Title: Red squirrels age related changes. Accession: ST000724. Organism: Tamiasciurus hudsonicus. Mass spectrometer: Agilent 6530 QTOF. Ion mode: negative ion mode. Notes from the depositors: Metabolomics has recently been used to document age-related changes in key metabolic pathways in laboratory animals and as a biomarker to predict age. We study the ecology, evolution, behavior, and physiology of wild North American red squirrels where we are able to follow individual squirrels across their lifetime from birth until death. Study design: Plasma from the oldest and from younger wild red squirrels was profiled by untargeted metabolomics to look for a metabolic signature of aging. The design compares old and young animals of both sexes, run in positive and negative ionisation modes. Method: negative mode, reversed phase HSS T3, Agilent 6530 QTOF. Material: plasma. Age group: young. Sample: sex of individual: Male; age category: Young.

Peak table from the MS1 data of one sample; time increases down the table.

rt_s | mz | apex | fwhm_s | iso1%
1028 | 339.217 | 4.3e3 | 5 | 24
1028 | 376.155 | 4.0e3 | 8 | -
1028 | 410.140 | 3.1e3 | 9 | -
1028 | 500.231 | 1.7e3 | 3 | -
1028 | 493.244 | 4.4e3 | 7 | -
1028 | 242.947 | 1.8e3 | 29 | -
1029 | 550.323 | 2.1e3 | 6 | 43
1029 | 507.225 | 2.9e3 | 5 | 33
1030 | 102.956 | 2.0e3 | 16 | -
1031 | 625.359 | 3.2e3 | 6 | 43
1031 | 330.239 | 2.3e3 | 8 | -
1031 | 417.215 | 1.8e3 | 3 | -
1031 | 403.250 | 2.6e3 | 31 | -
1031 | 441.214 | 2.0e3 | 14 | 27
1032 | 331.247 | 3.4e3 | 5 | -
1032 | 371.174 | 1.7e3 | 8 | -
1032 | 627.374 | 1.7e3 | 6 | -
1032 | 491.230 | 3.4e3 | 6 | 37
1033 | 402.250 | 1.0e4 | 22 | -
1033 | 509.246 | 4.3e3 | 7 | -
1033 | 274.184 | 4.1e3 | 5 | 22
1033 | 496.272 | 3.2e3 | 17 | -
1033 | 215.165 | 3.0e3 | 5 | 17
1033 | 426.066 | 2.4e3 | 5 | 25
1034 | 323.184 | 8.4e3 | 5 | 17
1034 | 426.069 | 2.3e3 | 6 | 26
1034 | 228.161 | 1.9e3 | 10 | -
1036 | 189.095 | 1.8e3 | 5 | -
1037 | 514.282 | 7.9e3 | 10 | 37
1037 | 671.292 | 2.3e3 | 8 | 38
1037 | 233.862 | 1.7e3 | 82 | -
1038 | 512.268 | 1.1e4 | 10 | 51
1038 | 651.339 | 4.5e3 | 5 | 38
1038 | 511.258 | 4.2e3 | 6 | -
1038 | 423.165 | 1.8e3 | 14 | -
1039 | 477.250 | 8.8e3 | 5 | 29
1040 | 213.149 | 3.2e3 | 5 | 17
1041 | 255.079 | 1.7e3 | 7 | -
1041 | 347.185 | 3.7e3 | 8 | 27
1041 | 433.153 | 2.9e3 | 6 | -
